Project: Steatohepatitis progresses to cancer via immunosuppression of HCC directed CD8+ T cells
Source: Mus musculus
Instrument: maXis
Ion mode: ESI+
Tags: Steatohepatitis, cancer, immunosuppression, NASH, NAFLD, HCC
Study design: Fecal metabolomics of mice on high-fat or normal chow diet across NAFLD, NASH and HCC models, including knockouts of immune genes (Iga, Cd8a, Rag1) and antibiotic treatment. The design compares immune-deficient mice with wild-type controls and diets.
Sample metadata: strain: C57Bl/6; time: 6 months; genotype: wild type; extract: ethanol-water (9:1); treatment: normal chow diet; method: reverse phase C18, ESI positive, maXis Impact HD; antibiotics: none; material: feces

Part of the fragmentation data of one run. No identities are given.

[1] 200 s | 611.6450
peak_mz | norm. int.
611.6458 | 100
201.1226 | 98
173.1264 | 69
120.0798 | 57
136.0737 | 51
609.3210 | 39
86.0958 | 34
301.0677 | 31
129.1013 | 23
147.1090 | 23
444.2185 | 21
202.1093 | 19
463.1108 | 19
213.0880 | 19
509.3022 | 19
372.8202 | 17
599.3036 | 17
244.0967 | 16
297.1645 | 16
119.0450 | 15
608.2869 | 15
609.7604 | 15
244.1221 | 14
608.3265 | 14
207.1139 | 14
454.9254 | 14
544.6138 | 14
522.0455 | 14
609.1818 | 14
104.0528 | 14
607.0626 | 14
360.1709 | 13
219.1512 | 13
263.1036 | 13
608.0533 | 12
431.7283 | 12

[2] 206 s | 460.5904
peak_mz | norm. int.
120.0813 | 100
129.1017 | 85
207.1102 | 83
187.1049 | 66
235.1047 | 56
208.1091 | 33
191.1165 | 33
244.1625 | 28
244.1239 | 27
159.1119 | 26
147.1111 | 22
245.1777 | 22
215.1335 | 21
249.1207 | 21
86.0980 | 20
458.3112 | 19
151.0544 | 19
315.1612 | 18
386.1342 | 18
414.3915 | 17
201.1184 | 16
297.1589 | 16
298.1548 | 16
458.1989 | 16
169.0777 | 15
364.1538 | 15
144.0770 | 14
168.0582 | 14
188.0696 | 14
425.1359 | 14
343.2301 | 13
91.0609 | 13
448.8997 | 13
117.0542 | 13
180.0800 | 13
277.1171 | 13

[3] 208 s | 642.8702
peak_mz | norm. int.
642.8690 | 100
212.1024 | 18
86.0978 | 17
640.3412 | 16
136.0766 | 15
641.2280 | 15
254.1116 | 14
195.0751 | 14
513.8111 | 14
173.1272 | 13
296.1309 | 13
306.1391 | 13
638.6248 | 13
272.1679 | 12
640.8354 | 12
279.0940 | 11
603.6774 | 11
567.3426 | 11
295.1350 | 10
640.5786 | 10
187.1050 | 10
606.2668 | 10
641.2792 | 10
245.0811 | 10
474.2022 | 9
415.2327 | 9
229.1557 | 9
625.2620 | 9
412.2328 | 9
211.1430 | 9
323.1670 | 9
542.3248 | 9
588.5090 | 9
640.9902 | 9
469.8080 | 8
640.1474 | 8

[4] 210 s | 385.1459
peak_mz | norm. int.
385.1452 | 100
86.0968 | 24
354.1432 | 18
149.0664 | 17
380.8270 | 15
193.1115 | 14
380.7402 | 14
359.6785 | 14
143.0662 | 13
328.1639 | 13
239.0503 | 13
319.1170 | 13
366.1649 | 13
348.2061 | 12
99.0410 | 12
238.1071 | 12
86.0612 | 11
223.1020 | 11
333.8160 | 11
368.0744 | 11
369.6965 | 11
123.0443 | 11
190.0789 | 11
325.1296 | 10
331.9359 | 10
87.0425 | 10
120.0749 | 10
154.0804 | 10
174.0905 | 10
175.0838 | 10
274.1159 | 10
284.0799 | 10
376.2288 | 10
114.0547 | 9
199.1259 | 9
321.1295 | 9

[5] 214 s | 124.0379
peak_mz | norm. int.
124.0378 | 100
123.0540 | 34
124.0826 | 11
124.0066 | 3

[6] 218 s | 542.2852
peak_mz | norm. int.
542.2871 | 100
86.0965 | 40
229.1173 | 28
201.1218 | 22
136.0734 | 17
129.0997 | 10
465.9117 | 8
498.4952 | 7
130.0876 | 7
536.2816 | 7
540.2761 | 7
278.1492 | 5
120.0843 | 5
395.1875 | 5
342.1964 | 5
195.0884 | 5
185.1277 | 4
460.2317 | 4
538.7692 | 4
507.4986 | 4
535.9481 | 4
409.1773 | 4
147.1076 | 4
507.2317 | 4
276.1658 | 3
427.7361 | 3
183.0999 | 3
391.2299 | 3
535.2860 | 3
499.2484 | 3
485.2440 | 3
539.6298 | 3
147.0413 | 3
448.2070 | 3
508.0041 | 3

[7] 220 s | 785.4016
peak_mz | norm. int.
785.4031 | 100
387.2076 | 73
132.0832 | 69
86.0960 | 42
573.2866 | 39
288.1372 | 26
574.3007 | 22
260.1461 | 16
215.1392 | 15
782.3725 | 14
129.0994 | 13
277.1443 | 13
371.1855 | 13
169.1378 | 12
427.0169 | 12
783.7664 | 12
737.6401 | 12
782.3428 | 12
770.9916 | 12
213.1237 | 12
155.1135 | 11
289.1431 | 11
175.1137 | 11
782.8362 | 11
242.1113 | 10
605.3580 | 10
133.0353 | 10
195.0730 | 10
304.1683 | 10
647.3544 | 10
129.0696 | 10
298.1209 | 10
358.1034 | 10
581.2177 | 10
130.0485 | 9
159.0916 | 9

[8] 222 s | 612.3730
peak_mz | norm. int.
612.3757 | 100
157.1333 | 22
86.0949 | 19
185.1276 | 18
201.1236 | 16
318.1848 | 13
454.2958 | 13
606.9887 | 11
567.3892 | 11
171.1129 | 10
215.1379 | 10
521.3323 | 10
610.1582 | 10
610.2783 | 10
609.5446 | 9
242.1473 | 9
102.0532 | 9
355.2403 | 9
186.1295 | 9
538.2430 | 9
526.4777 | 8
490.2856 | 8
598.2767 | 8
226.1586 | 8
227.0971 | 8
177.1025 | 7
610.0685 | 7
327.2371 | 7
328.2437 | 7
609.3625 | 7
568.3947 | 7
602.3013 | 7
166.0844 | 7
110.0722 | 7
141.1054 | 7
609.7931 | 7

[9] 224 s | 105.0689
peak_mz | norm. int.
105.0688 | 100
79.0511 | 10

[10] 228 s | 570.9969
peak_mz | norm. int.
570.9951 | 100
185.1280 | 49
157.1359 | 47
509.2858 | 33
86.0978 | 30
130.0646 | 25
186.1242 | 25
285.1989 | 25
129.0999 | 23
286.1488 | 23
287.1527 | 22
131.0784 | 22
159.0915 | 18
523.2863 | 17
284.1936 | 16
526.4946 | 16
464.7795 | 15
170.0560 | 14
476.2638 | 13
272.1186 | 12
120.0801 | 12
272.1789 | 11
554.3203 | 11
201.0809 | 10
239.1707 | 10
258.1559 | 10
356.6775 | 10
484.1979 | 10
473.2170 | 9
548.2898 | 9
284.1695 | 9
426.1454 | 9

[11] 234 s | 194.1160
peak_mz | norm. int.
194.1186 | 100
135.0465 | 36
97.9935 | 13
157.0750 | 11
100.9429 | 10
164.9807 | 10
171.0953 | 10
175.1563 | 8
170.9575 | 7
149.0244 | 7
171.9911 | 7
190.9809 | 7
177.1583 | 5

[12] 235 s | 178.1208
peak_mz | norm. int.
178.1190 | 100
131.0007 | 24
157.0049 | 19
167.0210 | 19
132.0044 | 16
142.0523 | 14
133.0629 | 13
125.0110 | 12
175.1026 | 12
174.0700 | 11
101.0941 | 10
130.0199 | 9

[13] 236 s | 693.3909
peak_mz | norm. int.
693.3929 | 100
185.1248 | 49
228.1276 | 36
511.2845 | 34
217.0837 | 33
203.0994 | 32
201.0846 | 29
690.8748 | 28
691.3523 | 27
187.0771 | 26
225.1170 | 26
583.1869 | 26
215.1339 | 25
444.2176 | 24
690.4100 | 24
404.9293 | 24
685.3821 | 23
157.1135 | 22
373.1722 | 22
382.2539 | 21
476.2344 | 21
647.5620 | 21
411.1088 | 21
582.7598 | 21
653.1149 | 21
273.0808 | 20
690.2948 | 20
377.6908 | 20
383.1870 | 20
457.7713 | 20
691.1757 | 20
129.1010 | 19
185.0365 | 19
426.2104 | 19
474.6842 | 19
563.8610 | 19

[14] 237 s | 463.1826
peak_mz | norm. int.
463.1870 | 100
86.0948 | 14
461.2015 | 8
193.0849 | 8
323.2238 | 8
461.2800 | 8
120.0695 | 7
250.1094 | 7
96.0825 | 7
287.1357 | 7
443.2508 | 6
255.1158 | 6
310.2183 | 6
379.2117 | 6
397.1797 | 6
457.2184 | 6
265.0823 | 6
159.0886 | 5
194.0522 | 5
225.1044 | 5
460.2062 | 5
409.1145 | 5
428.2073 | 5
264.1155 | 5
444.2185 | 5
460.6951 | 5
133.0644 | 5
136.0604 | 5
174.0675 | 5
197.1366 | 5
331.1829 | 5
458.1843 | 5
130.0700 | 5
143.9514 | 5
323.0001 | 5
360.1777 | 5

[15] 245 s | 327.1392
peak_mz | norm. int.
327.1359 | 100
308.2473 | 15
111.0781 | 15
83.0452 | 12
116.0033 | 12
308.1407 | 12
269.1153 | 11
234.0830 | 11
95.0847 | 11
193.1023 | 11
325.1994 | 11
152.0559 | 10
220.0204 | 10
135.1151 | 10
171.0996 | 10
293.1893 | 10
309.2745 | 10
311.2874 | 10
243.2079 | 10
281.0470 | 10
97.0970 | 9
149.1288 | 9
182.0786 | 9
309.2184 | 9
109.1012 | 9
133.1028 | 9
308.6633 | 9
310.6698 | 9
319.7063 | 9
136.9314 | 9
245.2300 | 9
265.1880 | 9
189.0430 | 8
129.0663 | 8
215.0360 | 8
197.9438 | 8

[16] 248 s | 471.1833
peak_mz | norm. int.
471.1842 | 100
468.2956 | 16
464.7773 | 9
431.9251 | 9
469.1743 | 8
413.2570 | 8
231.0107 | 8
87.0448 | 8
425.1924 | 7
469.2425 | 7
133.0564 | 7
340.7370 | 7
390.7533 | 6
415.6688 | 6
422.2987 | 6
243.1287 | 6
259.1014 | 6
377.1721 | 6
451.1727 | 6
200.1544 | 6
431.2219 | 6
345.1271 | 6
432.2127 | 6
468.8602 | 6
149.0095 | 5
167.0913 | 5
260.1072 | 5
469.6756 | 5
99.9819 | 5
252.1750 | 5
378.7192 | 5
392.1390 | 5
450.2578 | 5
454.3181 | 5
162.0518 | 5
347.0510 | 5

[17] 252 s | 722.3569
peak_mz | norm. int.
722.3549 | 100
86.0961 | 53
120.0800 | 43
229.1398 | 23
461.1765 | 23
195.0853 | 23
203.0651 | 22
444.1947 | 20
136.0733 | 19
374.2573 | 18
534.2175 | 18
199.1032 | 18
205.1329 | 18
300.1560 | 17
622.2886 | 17
456.2504 | 16
459.2592 | 16
598.3170 | 16
201.1227 | 16
226.1683 | 16
671.3726 | 16
720.7907 | 16
317.1290 | 15
136.0546 | 15
191.0880 | 15
286.1275 | 15
344.1210 | 15
472.2660 | 15
318.1104 | 15
424.2312 | 15
480.2266 | 15
557.2234 | 15
566.1624 | 15
173.1316 | 14
226.0760 | 14
265.0962 | 14

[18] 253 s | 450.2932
peak_mz | norm. int.
450.2978 | 100
448.2920 | 12
86.0980 | 11
404.2857 | 10
433.2696 | 10
237.1564 | 8
140.0710 | 6
343.1542 | 6
423.1613 | 6
445.7202 | 6
448.2479 | 6
448.5485 | 6
331.2043 | 6
407.1529 | 6
141.0648 | 5
230.1059 | 5
76.0372 | 5
135.0791 | 5
360.0567 | 5
447.1962 | 5
248.0934 | 5
275.1807 | 5
445.6891 | 5
144.0789 | 5
362.1938 | 5
385.6697 | 5
161.0908 | 5
253.2029 | 5
276.1557 | 5
393.1854 | 5
138.0898 | 4
185.1613 | 4
195.0707 | 4
327.2111 | 4
389.2894 | 4
429.2037 | 4

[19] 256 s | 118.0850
peak_mz | norm. int.
118.0851 | 100
82.0198 | 7

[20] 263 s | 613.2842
peak_mz | norm. int.
462.2649 | 100
498.2876 | 87
480.2789 | 65
337.2513 | 50
533.3245 | 44
463.2631 | 34
520.2674 | 32
499.2912 | 30
395.2523 | 29
126.0229 | 24
613.2788 | 18
516.3073 | 17
148.0048 | 15
536.2372 | 13
484.2466 | 13
319.2459 | 12
502.2595 | 12
534.3393 | 12
183.1145 | 11
120.0729 | 11
464.2603 | 11
538.2767 | 11
517.2656 | 11
500.2176 | 10
199.1779 | 10
214.1612 | 10
467.2397 | 10
481.2705 | 10
86.0998 | 9
209.1314 | 9
244.1748 | 9
368.1888 | 9
295.2038 | 9
499.2496 | 9
209.0720 | 9
391.2130 | 9

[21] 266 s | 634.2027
peak_mz | norm. int.
536.2328 | 100
537.2333 | 34
500.2156 | 18
518.2213 | 13
520.2657 | 13
542.2497 | 9
484.2478 | 7
538.2427 | 7
618.2266 | 7
538.2766 | 7
395.2470 | 6
148.0056 | 5
613.3022 | 5
536.1538 | 5
129.1012 | 5
539.2344 | 5
502.2578 | 4
284.2646 | 4
333.1403 | 4
521.2255 | 4
554.2458 | 3
631.3823 | 3
203.1316 | 3
211.0737 | 3
493.8011 | 3
570.0550 | 3
632.3545 | 3
318.7343 | 3
525.6755 | 3
198.1173 | 3
502.2195 | 3
621.2888 | 3
284.0504 | 3
413.2340 | 3
430.4169 | 3
149.1330 | 3

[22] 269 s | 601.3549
peak_mz | norm. int.
601.3563 | 100
464.2650 | 30
244.0900 | 19
357.1804 | 17
480.2791 | 15
482.2798 | 15
187.0685 | 14
147.1122 | 14
500.2855 | 13
278.1505 | 12
547.3318 | 12
329.1796 | 11
462.2688 | 10
541.3020 | 10
463.2696 | 9
483.2766 | 9
337.2565 | 9
159.0759 | 8
498.2830 | 8
391.2357 | 8
428.2153 | 7
199.1769 | 7
358.1849 | 7
501.2971 | 7
311.1750 | 6
171.1100 | 6
86.0962 | 6
599.5166 | 5
410.2024 | 5
514.3017 | 5
330.1825 | 5
286.1403 | 5
355.2321 | 4
339.1695 | 4
383.2646 | 4
591.8510 | 4

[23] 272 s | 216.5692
peak_mz | norm. int.
113.9588 | 100
214.9874 | 98
202.1406 | 88
132.9594 | 85
191.9701 | 85
133.0642 | 83
198.0891 | 73
177.0231 | 61
107.0482 | 56
163.9195 | 56
193.0009 | 56
201.1306 | 47
210.0141 | 47
192.1334 | 46
207.0908 | 44
142.9534 | 42
178.1098 | 37
114.9397 | 34
197.0002 | 34
149.0085 | 31
198.1841 | 29

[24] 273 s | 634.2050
peak_mz | norm. int.
536.2371 | 100
520.2593 | 25
518.2198 | 25
500.2068 | 17
537.2389 | 12
197.1235 | 10
539.2420 | 10
631.3633 | 9
591.2826 | 9
304.1652 | 9
465.2303 | 8
562.4726 | 8
632.3083 | 8
342.2595 | 8
501.2234 | 8
255.1061 | 8
318.0284 | 7
328.9924 | 7
272.1549 | 7
501.6106 | 7
533.6072 | 7
538.2439 | 7
165.1335 | 6
241.0315 | 6
242.1453 | 6
398.2206 | 6
440.0983 | 6
358.0544 | 6
484.2508 | 6
487.1457 | 6
490.9890 | 6
558.2317 | 6
197.1582 | 6
284.0876 | 6
335.2349 | 6
467.9284 | 6

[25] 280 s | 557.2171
peak_mz | norm. int.
557.2191 | 100
227.1023 | 15
347.7870 | 12
239.0603 | 11
319.1558 | 11
548.2999 | 11
553.9622 | 11
117.0757 | 11
343.1636 | 10
244.1779 | 10
385.1929 | 10
550.3393 | 10
173.0763 | 9
267.2079 | 9
352.1949 | 9
542.3210 | 9
185.1192 | 9
508.9899 | 9
520.7671 | 9
536.5770 | 9
555.2485 | 9
441.2096 | 8
466.0434 | 8
297.0955 | 8
383.2333 | 8
173.1320 | 7
223.9824 | 7
202.1122 | 7
210.1339 | 7
291.1412 | 7
341.9895 | 7
377.2576 | 7
434.0627 | 7
513.3157 | 7
544.4976 | 7
160.1321 | 7

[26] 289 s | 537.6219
peak_mz | norm. int.
201.1215 | 100
229.1140 | 68
531.9518 | 43
537.6210 | 41
531.6177 | 34
129.1022 | 24
136.0749 | 24
156.1020 | 19
202.1261 | 16
405.2054 | 15
330.1546 | 13
499.2591 | 12
217.1358 | 11
203.1018 | 11
488.1034 | 10
445.7595 | 9
380.1347 | 8
116.0685 | 8
227.1055 | 8
331.1653 | 8
500.2122 | 8
120.0773 | 7
277.1541 | 7
175.1192 | 7
197.1248 | 7
217.0771 | 7
371.7298 | 7
206.0751 | 7
446.2141 | 7
518.2879 | 6
184.0949 | 6
269.1250 | 6
513.8892 | 6
87.1003 | 6
306.0600 | 6
531.4051 | 6

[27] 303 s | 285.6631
peak_mz | norm. int.
224.1233 | 100
260.1462 | 95
215.1197 | 82
251.1404 | 74
233.1274 | 73
274.1548 | 67
272.1541 | 50
242.1334 | 46
283.1618 | 44
263.1494 | 39
254.1480 | 25
206.1151 | 24
197.1056 | 23
159.1166 | 18
131.0840 | 17
169.0939 | 17
218.1239 | 17
167.0893 | 17
181.0851 | 16
149.1303 | 16
219.0709 | 15
173.1319 | 14
194.0882 | 14
175.1519 | 13
178.1024 | 13
275.1213 | 13
170.0951 | 13
271.1117 | 13
275.1469 | 12
105.0722 | 12
191.1007 | 11
265.1081 | 11
175.0042 | 11
217.1109 | 10
233.0951 | 10
119.0822 | 10

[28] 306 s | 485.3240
peak_mz | norm. int.
485.3240 | 100
159.1158 | 58
467.3135 | 57
111.0802 | 49
161.1305 | 33
455.3221 | 29
483.3196 | 28
173.1302 | 27
187.1481 | 24
423.2643 | 23
477.9024 | 20
131.0826 | 20
145.0974 | 18
175.1453 | 18
190.1693 | 18
233.1538 | 18
95.0827 | 17
203.1830 | 17
135.1245 | 17
439.3288 | 17
86.0982 | 16
409.1522 | 16
133.1016 | 16
189.1638 | 16
368.6502 | 16
370.2060 | 16
483.2672 | 16
442.3367 | 15
132.0486 | 14
466.2932 | 14
265.1381 | 14
346.1644 | 14
423.2094 | 14
107.0904 | 14
160.1151 | 14
199.1389 | 14

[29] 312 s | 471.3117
peak_mz | norm. int.
429.2597 | 100
185.1331 | 23
135.1120 | 20
430.2591 | 18
235.1634 | 17
109.0996 | 16
435.2467 | 15
205.1926 | 15
311.2935 | 15
455.2704 | 15
453.2914 | 14
164.1445 | 13
451.1555 | 13
453.3405 | 12
187.1463 | 12
427.2203 | 12
428.2180 | 12
233.1876 | 11
385.1701 | 11
82.0735 | 11
230.1149 | 11
86.0980 | 11
207.1740 | 11
389.6877 | 11
425.3111 | 11
436.6870 | 11
452.1633 | 11
454.2986 | 11
461.7630 | 11
174.1321 | 10
218.1545 | 10
234.9906 | 10
403.6872 | 10
429.1936 | 10
455.3333 | 10
243.1002 | 10

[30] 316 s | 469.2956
peak_mz | norm. int.
446.2799 | 100
447.2410 | 65
446.7808 | 40
437.2749 | 33
429.2297 | 29
448.2430 | 24
448.7832 | 19
411.2168 | 16
431.2752 | 16
465.2533 | 15
437.7764 | 13
457.7842 | 13
355.2595 | 13
449.2867 | 11
430.2297 | 11
147.1142 | 9
410.2532 | 7
419.2609 | 7
428.2715 | 7
133.0982 | 6
199.1461 | 6
159.1153 | 6
437.2228 | 5
207.1335 | 5
173.1320 | 5
177.1262 | 5
119.0850 | 4
374.2657 | 4
213.1611 | 4
161.1313 | 4
373.2780 | 4
458.7893 | 4
373.2014 | 4
185.1271 | 4
261.1792 | 4
337.2472 | 4

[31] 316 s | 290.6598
peak_mz | norm. int.
279.1523 | 100
273.1373 | 64
147.1174 | 24
224.1211 | 24
167.0240 | 24
252.1341 | 23
147.0506 | 21
149.0117 | 18
289.1215 | 18
243.1418 | 17
143.0509 | 16
205.1135 | 15
223.1023 | 15
232.1024 | 15
219.1150 | 14
159.1132 | 14
260.1298 | 14
163.0793 | 13
241.1235 | 13
205.0546 | 12
131.9754 | 12
215.1162 | 12
142.0426 | 12
198.0905 | 12
213.1300 | 12
217.0938 | 12
287.1499 | 12
235.1717 | 11
267.1421 | 11
128.0620 | 10
169.0117 | 10
211.0900 | 10
214.9678 | 10
248.1564 | 10
243.1700 | 10
251.0870 | 10

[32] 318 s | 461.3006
peak_mz | norm. int.
461.3006 | 100
337.1787 | 52
229.0874 | 16
191.0704 | 13
435.1852 | 13
130.0841 | 11
419.2797 | 11
361.2483 | 11
343.2000 | 10
405.2147 | 10
132.1063 | 10
362.1555 | 10
263.1799 | 10
352.1100 | 10
353.7078 | 10
393.2315 | 9
394.2472 | 9
447.2458 | 9
457.8518 | 9
459.2625 | 9
171.1202 | 9
123.0368 | 8
311.1607 | 8
430.2705 | 8
267.0970 | 8
293.0942 | 8
319.2467 | 8
440.1773 | 8
138.0498 | 8
279.1304 | 8
426.5229 | 8
459.3776 | 8
229.0377 | 8
418.3002 | 7
419.7128 | 7
199.1462 | 7

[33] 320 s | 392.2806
peak_mz | norm. int.
392.2769 | 100
373.2583 | 25
356.2572 | 23
117.0662 | 19
355.2699 | 17
159.1206 | 15
221.0638 | 13
390.2314 | 12
269.1258 | 12
337.2499 | 12
152.0717 | 12
370.2079 | 12
207.1172 | 12
329.1569 | 11
282.0916 | 11
119.0868 | 10
167.0678 | 10
175.1139 | 9
358.2646 | 9
367.8840 | 9
372.6694 | 9
88.0413 | 9
119.0516 | 9
145.0932 | 9
151.0947 | 9
247.1689 | 9
330.2159 | 9
355.1341 | 9
231.1098 | 8
344.2673 | 8
347.2392 | 8
372.2691 | 8
96.0459 | 8
228.1683 | 8
299.2039 | 8
340.2726 | 8

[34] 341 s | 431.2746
peak_mz | norm. int.
431.2786 | 100
109.1021 | 17
429.2419 | 14
156.0104 | 10
275.1748 | 9
411.3200 | 9
329.1640 | 8
246.1297 | 8
170.0579 | 8
323.1174 | 7
359.1340 | 7
402.7580 | 7
169.0192 | 7
299.0064 | 7
376.7076 | 7
145.1044 | 7
117.0638 | 6
218.0593 | 6
269.1014 | 6
97.1007 | 6
102.0508 | 6
247.1485 | 6
208.0953 | 6
287.0946 | 6
289.2048 | 6
120.0794 | 5
223.0409 | 5
234.1862 | 5
286.1173 | 5
341.2473 | 5
429.3187 | 5
148.0585 | 5
271.1124 | 5
342.9413 | 5
131.0490 | 5
401.3000 | 5

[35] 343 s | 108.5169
peak_mz | norm. int.
87.0035 | 100
96.0050 | 40
105.0290 | 33
93.0198 | 31
77.0552 | 22

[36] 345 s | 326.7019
peak_mz | norm. int.
315.1928 | 100
303.6859 | 92
315.6934 | 56
235.1546 | 28
316.2434 | 27
230.1508 | 21
311.2566 | 20
185.0170 | 19
324.1957 | 19
302.6806 | 17
93.0679 | 15
166.0615 | 15
241.1460 | 15
303.1334 | 15
304.1996 | 15
245.1340 | 15
305.1624 | 15
316.1800 | 15
85.0282 | 14
248.1500 | 14
281.1413 | 14
294.6784 | 14
296.2490 | 14
190.1056 | 13
322.1567 | 13
139.9721 | 13
189.1606 | 13
245.2084 | 13
292.1800 | 13
313.1998 | 13
247.2356 | 12
125.0916 | 12
95.0465 | 12
185.1459 | 12
193.1076 | 12
227.1922 | 12

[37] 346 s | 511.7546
peak_mz | norm. int.
500.2450 | 100
500.7505 | 40
481.0854 | 13
279.0359 | 12
491.2426 | 9
501.2498 | 9
335.0366 | 8
491.7417 | 7
147.1136 | 6
261.0213 | 6
280.0588 | 5
189.0070 | 3
425.1038 | 3
93.0700 | 3
201.0028 | 3
502.2535 | 3
119.0822 | 3
283.0613 | 3
365.0757 | 3
175.1459 | 3
177.1635 | 3
217.0837 | 3
229.1938 | 3
415.3123 | 3
491.3136 | 3
219.0137 | 3
126.0754 | 2
262.0293 | 2
297.0467 | 2
383.0908 | 2
501.7510 | 2
486.2896 | 2
509.2946 | 2
187.1444 | 2
149.1294 | 2
221.0311 | 2

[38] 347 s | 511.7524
peak_mz | norm. int.
500.2436 | 100
500.7456 | 73
481.0870 | 26
501.2435 | 14
491.2389 | 10
173.1306 | 7
491.7325 | 6
280.0581 | 6
147.1119 | 5
335.0175 | 5
425.0970 | 4
121.0992 | 4
353.0389 | 4
501.7470 | 4
270.0313 | 4
482.1071 | 4
511.7567 | 4
233.1838 | 4
123.1151 | 4
219.0201 | 4
261.0292 | 3
280.0348 | 3
407.0850 | 3
482.0661 | 3
170.9925 | 3
143.0049 | 3
189.1636 | 3
119.0840 | 3
81.0677 | 3
194.9946 | 3
293.0177 | 3
253.1914 | 3
473.2396 | 2
201.1627 | 2
491.1931 | 2
473.3166 | 2

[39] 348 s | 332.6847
peak_mz | norm. int.
271.1458 | 100
280.1436 | 71
321.1770 | 56
309.6706 | 28
262.1436 | 27
279.2251 | 24
93.0669 | 22
292.1566 | 21
196.0949 | 20
231.1351 | 20
297.2210 | 19
323.1520 | 18
175.0153 | 17
272.1506 | 16
278.1507 | 16
277.1080 | 15
157.1011 | 14
132.0892 | 14
247.0426 | 14
123.0839 | 13
223.0647 | 13
173.0764 | 12
115.9977 | 12
166.0659 | 12
163.1123 | 12
220.8899 | 12
313.1962 | 12
227.0758 | 11
301.6769 | 11
322.1722 | 11
165.0686 | 11
330.6663 | 11
207.0521 | 11
233.0718 | 11
262.2086 | 11
149.0094 | 10

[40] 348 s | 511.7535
peak_mz | norm. int.
500.2451 | 100
500.7454 | 32
481.0890 | 18
491.2469 | 17
279.0364 | 14
482.0890 | 11
501.2378 | 10
425.1014 | 10
170.9946 | 9
219.0129 | 9
491.7361 | 9
295.2367 | 8
424.8402 | 7
509.2417 | 7
475.2456 | 6
177.0170 | 6
261.0321 | 6
95.0867 | 5
237.0253 | 5
273.2259 | 5
247.2028 | 5
491.0853 | 5
184.0544 | 5
240.0482 | 5
304.1320 | 5
338.2761 | 5
355.0839 | 5
167.0078 | 5
328.1446 | 5
395.2804 | 5
484.2444 | 5
161.1355 | 5
207.0309 | 5
407.3291 | 5
158.9742 | 5
243.0086 | 5
